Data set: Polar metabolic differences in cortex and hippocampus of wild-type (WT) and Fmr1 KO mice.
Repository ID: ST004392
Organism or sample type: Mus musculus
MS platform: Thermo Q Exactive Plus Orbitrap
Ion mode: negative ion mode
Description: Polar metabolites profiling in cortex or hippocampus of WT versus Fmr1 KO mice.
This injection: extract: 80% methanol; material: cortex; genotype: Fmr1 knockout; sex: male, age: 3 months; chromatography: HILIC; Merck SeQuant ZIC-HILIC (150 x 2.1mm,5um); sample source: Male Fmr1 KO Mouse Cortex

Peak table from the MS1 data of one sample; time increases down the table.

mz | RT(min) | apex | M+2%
74.023 | 7.97 | 2.1e5 | -
321.001 | 7.97 | 1.7e5 | -
134.894 | 7.97 | 1.5e5 | -
253.131 | 7.97 | 1.3e5 | -
220.082 | 7.97 | 1.1e5 | -
209.030 | 7.97 | 7.5e4 | -
103.002 | 7.97 | 4.6e4 | -
194.022 | 7.97 | 4.1e4 | -
124.039 | 7.97 | 3.9e4 | -
145.086 | 7.97 | 3.8e4 | -
244.023 | 7.97 | 3.5e4 | -
536.067 | 7.97 | 1.1e5 | -
439.090 | 7.97 | 6.5e4 | -
661.118 | 7.97 | 3.3e4 | -
83.012 | 7.99 | 1.9e5 | -
281.081 | 7.99 | 9.1e4 | -
181.027 | 7.99 | 7.1e4 | -
255.032 | 7.99 | 6.7e4 | -
136.891 | 7.99 | 5.6e4 | -
94.028 | 7.99 | 4.0e4 | -
146.017 | 7.99 | 3.6e4 | -
271.949 | 7.99 | 3.4e4 | -
486.152 | 7.99 | 3.1e4 | -
586.141 | 8.00 | 1.1e5 | -
239.077 | 8.02 | 2.2e5 | -
198.025 | 8.02 | 8.3e4 | -
230.997 | 8.02 | 5.7e4 | -
375.153 | 8.02 | 3.2e4 | -
226.048 | 8.02 | 2.7e5 | -
346.266 | 8.02 | 7.4e4 | -
346.103 | 8.02 | 4.9e4 | -
244.084 | 8.02 | 4.0e4 | -
411.165 | 8.02 | 2.9e4 | -
698.079 | 8.04 | 1.3e5 | 30
538.084 | 8.04 | 1.3e5 | -
149.044 | 8.04 | 9.9e4 | -
276.057 | 8.04 | 9.0e4 | 39
226.984 | 8.04 | 7.4e4 | -
768.112 | 8.04 | 5.5e4 | -
89.020 | 8.04 | 5.4e4 | -
230.019 | 8.04 | 5.1e4 | -
167.011 | 8.04 | 4.3e4 | -
254.933 | 8.04 | 4.0e4 | -
173.117 | 8.04 | 3.9e4 | -
381.542 | 8.04 | 3.4e4 | -
384.012 | 8.04 | 3.3e4 | -
587.144 | 8.04 | 3.2e4 | -
175.012 | 8.04 | 2.9e4 | -
404.015 | 8.04 | 2.0e5 | 32
254.698 | 8.06 | 2.4e5 | -
152.995 | 8.06 | 2.3e5 | -
190.035 | 8.06 | 2.0e5 | -
164.835 | 8.06 | 1.8e5 | -
130.050 | 8.06 | 1.6e5 | -
257.099 | 8.06 | 1.5e5 | -
86.514 | 8.06 | 1.4e5 | -
98.966 | 8.06 | 9.5e4 | -
125.000 | 8.06 | 8.3e4 | -
243.027 | 8.06 | 6.0e4 | -
155.107 | 8.06 | 5.2e4 | -
213.016 | 8.06 | 5.0e4 | -
97.149 | 8.06 | 4.7e4 | -
315.023 | 8.06 | 4.5e4 | -
347.031 | 8.06 | 3.0e4 | -
245.087 | 8.06 | 3.0e4 | -
243.077 | 8.06 | 3.0e4 | -
576.031 | 8.07 | 1.7e5 | 35
406.022 | 8.07 | 1.7e5 | -
450.030 | 8.07 | 6.1e4 | -
317.112 | 8.07 | 5.0e4 | -
549.175 | 8.07 | 4.1e4 | -
386.035 | 8.07 | 3.7e4 | -
297.022 | 8.07 | 3.7e4 | -
556.209 | 8.07 | 3.5e4 | -
368.037 | 8.09 | 1.4e5 | -
425.036 | 8.09 | 1.1e5 | -
542.059 | 8.09 | 1.1e5 | -
232.082 | 8.09 | 1.0e5 | -
345.846 | 8.09 | 9.9e4 | -
554.211 | 8.09 | 9.4e4 | -
192.990 | 8.09 | 8.9e4 | -
136.862 | 8.09 | 7.7e4 | -
428.110 | 8.09 | 6.5e4 | -
241.072 | 8.09 | 4.4e4 | -
220.146 | 8.09 | 4.0e4 | -
320.100 | 8.09 | 3.9e4 | -
208.990 | 8.09 | 3.9e4 | -
365.052 | 8.09 | 3.7e4 | -
234.696 | 8.09 | 3.7e4 | -
130.013 | 8.09 | 3.6e4 | -
334.324 | 8.09 | 3.4e4 | -
443.121 | 8.09 | 3.4e4 | -
113.060 | 8.09 | 3.4e4 | -
557.144 | 8.09 | 3.0e4 | -
168.035 | 8.11 | 2.4e5 | -
211.001 | 8.11 | 2.1e5 | -
196.054 | 8.11 | 1.9e5 | -
173.081 | 8.11 | 1.8e5 | -
131.034 | 8.11 | 1.5e5 | -
88.046 | 8.11 | 9.0e4 | -
